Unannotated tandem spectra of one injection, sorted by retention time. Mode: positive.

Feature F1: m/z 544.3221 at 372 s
strong (>30%): 485.2498
medium (5-30%): 104.1036 146.9779 339.2795 486.2521 487.2551 544.3202
weak (<5%): 105.1057 184.0681 340.2831 441.2221 504.3283

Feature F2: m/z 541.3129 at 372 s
strong (>30%): 104.1036 485.2498
medium (5-30%): 146.9776 184.0672 339.2794 486.2537 504.3270
weak (<5%): 121.0966 162.9412 240.0916 321.1990 339.2118 340.2848 441.2254 475.1983 504.2598

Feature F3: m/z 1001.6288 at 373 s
strong (>30%): 522.3413 523.3442
medium (5-30%): 104.1040 184.0690
weak (<5%): 480.3307 504.3298 524.3478

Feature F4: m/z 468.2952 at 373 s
strong (>30%): 327.2802
medium (5-30%): 155.0044 184.0681 216.0565 296.2849 328.2857
weak (<5%): 95.0822 97.0976 107.0825 116.0136 125.0932 135.1140 137.1307 142.0183 173.0148 176.9630 183.1855 189.0344 198.0512 209.0395 233.0662 234.0322 245.0761 253.2555 263.7050 297.2907 325.6520 326.8332 327.3300 329.2823 342.2891 349.0542 349.1062 400.7817 407.2428 460.1917

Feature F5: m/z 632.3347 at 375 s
strong (>30%): 449.2744 450.2771 573.2629 632.3318
medium (5-30%): 146.9782 184.0676 313.2624 317.0280 427.2913 441.2268 451.2787 574.2654
weak (<5%): 87.0977 115.0361 123.1150 149.0494 155.0329 173.9084 174.0894 210.9604 245.0570 314.2637 315.1927 333.1991 334.1899 339.2820 364.2501 391.8028 415.2143 443.2299 449.9514 478.3078 518.3091 573.3656 575.2686 622.0175

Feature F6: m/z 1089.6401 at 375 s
strong (>30%): 184.0680 610.3530 611.3555
medium (5-30%): 185.0714 510.3367 612.3586
weak (<5%): 480.2825 544.3240 580.3379 610.4641 611.4353 782.5473

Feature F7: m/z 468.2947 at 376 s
strong (>30%): 327.2795
medium (5-30%): 296.2844 328.2821
weak (<5%): 98.9800 109.0950 155.0050 173.0160 184.0665 253.2452 297.2881 329.2843 407.2427

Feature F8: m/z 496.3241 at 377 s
strong (>30%): 184.0676
medium (5-30%): 104.1030 124.9956 313.2649 478.3169 496.3226
weak (<5%): 167.0660 173.0141 185.0717 256.0841 258.1003 314.2662 327.2784 338.3336 475.2143

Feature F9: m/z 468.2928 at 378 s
strong (>30%): 327.2785
medium (5-30%): 155.0054 296.2847 328.2812
weak (<5%): 98.9805 173.0154 216.0552 253.2424 297.2861

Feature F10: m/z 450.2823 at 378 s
strong (>30%): 112.9949 169.0192 337.2613
medium (5-30%): 95.0828 98.0668 105.0650 111.0735 121.0950 123.1130 133.0905 135.1127 147.1101 156.1342 161.1260 177.0935 184.0705 186.9615 191.1355 195.1319 201.1501 206.8650 216.8135 218.9730 225.0235 257.2451 263.2217 269.9660 280.2901 313.2601 314.1171 335.1040 338.2650 341.1677 363.0064 375.1685 394.2591

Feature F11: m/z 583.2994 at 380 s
strong (>30%): 155.0038 184.0656
medium (5-30%): 98.9789 124.9945 185.0683 341.2897 342.2964 580.3346 581.3414
weak (<5%): 95.0809 109.0966 156.0079 249.2458 267.2614 317.0497 421.2555

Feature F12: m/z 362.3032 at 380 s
strong (>30%): 308.3167 326.3278
medium (5-30%): 95.0802 109.0968 123.1106 141.1198 193.0077 309.3216 327.3302
weak (<5%): 97.0941 111.1105 136.9242 155.1349 165.1520 166.0587 179.1723 184.0650 192.9460 196.1992 200.1895 210.9560 211.0200 224.2265 310.3217 316.9820 328.3341 334.9875

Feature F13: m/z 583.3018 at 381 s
strong (>30%): 155.0047 184.0661 341.2920
medium (5-30%): 98.9793 124.9953 185.0696 267.2581 317.0515 342.2950 580.3372
weak (<5%): 95.0830 104.1049 109.0968 123.1129 137.1272 156.0091 166.0567 186.0718 243.0168 343.2959 421.2558 429.3043 581.3412

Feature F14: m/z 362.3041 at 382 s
strong (>30%): 308.3187 326.3291
medium (5-30%): 95.0813 109.0970 123.1114 136.9260 309.3210 327.3319
weak (<5%): 137.1269 141.1221 154.9356 155.1382 184.0688 192.9530 193.0069 200.1947 210.9588 211.0202 229.0314 237.0223 316.9807 326.3810 328.3348 334.9925

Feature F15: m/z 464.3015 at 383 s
strong (>30%): 292.2922 310.3024
medium (5-30%): 155.0065 293.2950 311.3058 390.2666 446.2892 464.2997
weak (<5%): 95.0816 142.0214 294.2963 447.2950

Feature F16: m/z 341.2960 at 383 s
strong (>30%): 136.9272 316.9848 334.9959
medium (5-30%): 105.0292 109.0599 118.9167 123.1135 123.9951 127.8561 134.1048 142.8377 149.1248 154.9359 157.0906 172.9468 179.0870 184.0651 190.9577 192.9527 199.0934 200.9938 202.0124 204.9613 219.0093 219.1277 235.1006 236.9435 237.0260 237.0613 238.9582 249.2477 255.0553 256.9667 273.8488 276.8933 310.9464

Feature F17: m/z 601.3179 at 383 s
strong (>30%): 341.2961
medium (5-30%): 155.0062 342.2992
weak (<5%): 98.9810 173.0157 261.0303 267.2613 335.0645 343.3017

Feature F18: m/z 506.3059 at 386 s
strong (>30%): 104.1022 124.9948 184.0662 334.2961 365.2926
medium (5-30%): 97.0987 104.0772 111.1117 117.0640 119.0791 121.0985 124.1159 133.1020 135.1129 136.9965 137.1253 147.1109 155.0030 166.0555 173.0164 181.0161 182.0200 217.0975 240.0904 243.9829 247.2445 282.1651 291.2595 333.7844 339.2769 358.1975 366.2940 367.3040 382.1714 447.2112 460.1493

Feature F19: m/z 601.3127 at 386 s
strong (>30%): 341.2932
medium (5-30%): 98.9795 155.0047 184.0668 261.0283 267.2592 342.2969
weak (<5%): 173.0147 185.0707 335.0639 343.2995 419.2556 421.2569 429.3069

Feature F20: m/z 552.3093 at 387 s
strong (>30%): 184.0657 411.2961 412.2988
medium (5-30%): 95.0840 99.0387 104.1018 109.0962 115.0354 116.0669 135.1092 142.0252 155.0046 173.0773 185.0681 186.0711 189.0708 198.0510 239.2282 251.0200 266.2729 266.3140 267.2760 282.2709 292.2931 299.0894 321.2069 364.2499 365.2463 365.2852 393.2400 413.3070 475.1807 529.3068 535.2961 549.3582 550.3531

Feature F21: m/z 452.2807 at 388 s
strong (>30%): 280.2793 298.2875
medium (5-30%): 98.9747 140.0562 154.9979 184.0610 281.2827 299.2891 313.2487 378.2473 434.2737 452.2798
weak (<5%): 74.9985 99.0953 114.1001 136.0115 137.0845 138.1190 142.0142 151.0165 161.9563 169.0126 173.8511 184.9705 190.1178 221.0376 224.2139 245.9962 248.9637 267.0801 271.0840 280.1850 282.2860 288.0920 312.8728 435.2706

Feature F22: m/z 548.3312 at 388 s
strong (>30%): 184.0606
medium (5-30%): 104.0991 124.9904 185.0630 530.3200 548.3304
weak (<5%): 166.0508 258.0905 365.2781 411.2780

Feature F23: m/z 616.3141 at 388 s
strong (>30%): 146.9706 317.1856 321.2169 433.2606 434.2629 557.2412 616.3138
medium (5-30%): 181.0169 184.0597 227.1849 301.0280 318.1882 319.1915 321.2675 322.2229 411.2817 435.2695 441.2112 442.2120 558.2466 559.2544
weak (<5%): 99.0360 122.0495 123.1044 175.1376 177.0991 319.1029 334.2662 412.2877 422.2979 427.4972 431.1255 480.3116 504.2999 546.7839 560.2654

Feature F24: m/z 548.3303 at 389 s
strong (>30%): 184.0603
medium (5-30%): 104.0987 124.9899 185.0624 530.3204 548.3292
weak (<5%): 105.1017 166.0489 258.0919 365.2785 411.2801

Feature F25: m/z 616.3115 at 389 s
strong (>30%): 146.9698 317.1862 433.2610 434.2631 557.2428 616.3100
medium (5-30%): 147.9695 184.0614 227.1840 228.1838 318.1866 319.1927 321.2144 351.1649 411.2784 415.1898 435.2719 441.2060 459.1695 478.2920 558.2449 559.2504
weak (<5%): 124.9880 176.9781 185.0621 207.0284 228.2223 237.0991 252.1154 275.0049 325.2527 350.1525 420.2243 557.3210 560.2878 596.2513

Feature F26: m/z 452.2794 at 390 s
strong (>30%): 280.2789
medium (5-30%): 154.9986 184.0587 281.2811 298.2882 378.2496 434.2717
weak (<5%): 96.0363 98.9784 112.9963 123.0371 142.0180 154.1178 155.0223 156.0023 157.0334 172.9738 173.0836 192.9341 198.0439 215.0382 224.1508 229.0397 274.0629 277.1648 289.0975 299.2906 308.3156 313.2459 314.2476 327.1447 329.1358 351.1528 390.2047 415.7745 452.2779

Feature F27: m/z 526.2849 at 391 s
strong (>30%): 341.2867
medium (5-30%): 98.9783 155.0020 173.0111 342.2899 354.2807
weak (<5%): 109.0948 267.2532 308.2758 343.2917 355.2831 421.2485

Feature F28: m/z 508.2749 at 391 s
strong (>30%): 367.2635
medium (5-30%): 95.0809 104.1005 135.1087 184.0625 265.2380 308.2777 367.3192 368.2666
weak (<5%): 91.0480 109.0941 111.0734 121.0949 122.0970 123.1109 124.9911 127.1030 137.1246 149.1226 151.1392 155.0013 179.1662 309.2805 339.2661 365.2863 366.2845 369.2703

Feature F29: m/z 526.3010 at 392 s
strong (>30%): 341.2967
medium (5-30%): 98.9810 155.0061 173.0162 342.2991 354.2899
weak (<5%): 267.2597 343.3011 355.2935 421.2594

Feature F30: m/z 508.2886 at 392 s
strong (>30%): 367.2724
medium (5-30%): 109.0983 155.0051 184.0667 227.1953 265.2484 308.2815 368.2776
weak (<5%): 95.0806 97.0971 98.1028 104.1023 107.0820 111.0762 121.0967 124.9962 133.0638 135.1118 136.1192 149.1270 157.1924 200.8863 208.0285 209.1538 240.1434 247.2328 248.2387 264.0206 309.2883 334.2928 365.2928 367.1900 367.3454 369.2784 493.3441 506.3444

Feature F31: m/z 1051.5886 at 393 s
strong (>30%): 341.2953 421.2588 526.2982
medium (5-30%): 106.0462 155.0057 260.0455 342.2979 354.2888 422.2607 508.2874 527.3013
weak (<5%): 173.0161 267.2610 343.2992 509.2904

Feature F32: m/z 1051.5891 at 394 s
strong (>30%): 341.2956 421.2590 526.2982
medium (5-30%): 106.0466 155.0053 260.0452 342.2981 354.2899 422.2615 508.2881 509.2915 527.3009
weak (<5%): 173.0150 242.0358 267.2595 343.3008 355.2919 528.3018

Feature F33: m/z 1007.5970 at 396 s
strong (>30%): 341.2943
medium (5-30%): 342.2974 482.3073 483.3094
weak (<5%): 339.2781 343.3005 480.2907

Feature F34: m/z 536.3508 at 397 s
strong (>30%): 184.0667
medium (5-30%): 104.1028 124.9950 185.0691 518.3405 536.3490
weak (<5%): 102.0491 105.1050 166.0556 173.0771 258.1009 341.2928 353.2889 364.2455

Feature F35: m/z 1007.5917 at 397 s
strong (>30%): 341.2921
medium (5-30%): 184.0666 310.2990 339.2758 342.2956 343.2984 421.2557 455.3222 464.2994 482.3059 483.3098 522.3283 524.3574
weak (<5%): 54.0295 104.1035 106.0452 107.0650 142.0275 203.0519 216.0530 254.2505 307.7867 313.2531 330.0145 375.9271 461.1686 480.2952 481.3010 526.3128 536.2067 538.2569 584.3506 605.2435 645.7589 914.8683 1005.4891

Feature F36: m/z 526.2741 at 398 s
strong (>30%): 184.0594 341.2793
medium (5-30%): 98.9763 154.9984 173.0074 185.0622 342.2817 354.2732
weak (<5%): 106.0411 124.9904 267.2484 343.2845 355.2762 421.2380

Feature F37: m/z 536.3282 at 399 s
strong (>30%): 184.0589
medium (5-30%): 104.0992 124.9902 173.0676 185.0622 341.2781 364.2359 518.3197 536.3308
weak (<5%): 95.0792 103.0655 105.1035 107.0740 131.0703 140.0578 142.0170 160.8772 161.0891 166.0473 174.0679 177.0623 198.0388 258.0930 266.2654 279.2438 291.1418 297.9852 353.2779 371.2632 393.2944 400.3082 449.1705 519.3262 534.2964 534.3431 534.8038

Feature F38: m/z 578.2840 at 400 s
strong (>30%): 184.0542 437.2797
medium (5-30%): 109.0847 115.0261 115.0655 119.0709 124.9857 125.0461 129.0424 189.0555 217.0834 265.2206 292.2679 305.2427 313.2452 314.0706 364.2220 390.2344 391.2399 425.2843 438.2808 439.2909 478.2884 578.2836
weak (<5%): 124.1006 143.0555 169.1032 184.0909 185.0542 225.2375 251.0048 266.2553 269.0119 323.1922 426.2912 480.3090

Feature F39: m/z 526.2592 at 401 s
strong (>30%): 184.0540 341.2690
medium (5-30%): 98.9739 104.0944 124.9863 154.9944 173.0023 185.0573 342.2721 354.2636 421.2255
weak (<5%): 106.0377 109.0894 185.9982 242.0147 249.2299 260.0259 267.2404 308.2623 309.2683 355.2662 524.3212

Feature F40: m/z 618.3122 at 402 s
strong (>30%): 184.0544 539.9496
medium (5-30%): 351.9264 393.9298 413.9327 415.9301 455.9385 475.9456 477.3025 477.9384 557.9599
weak (<5%): 104.0951 124.9860 137.0454 185.0582 267.9144 269.9068 289.9132 290.9012 291.9076 292.8918 331.9208 333.9125 349.9268 353.9189 373.9216 395.9252 457.9374 478.9200 495.9434

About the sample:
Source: Homo sapiens
MS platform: maXis
Material: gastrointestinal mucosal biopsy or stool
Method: organic extract, maXis
Dataset: Human dataset
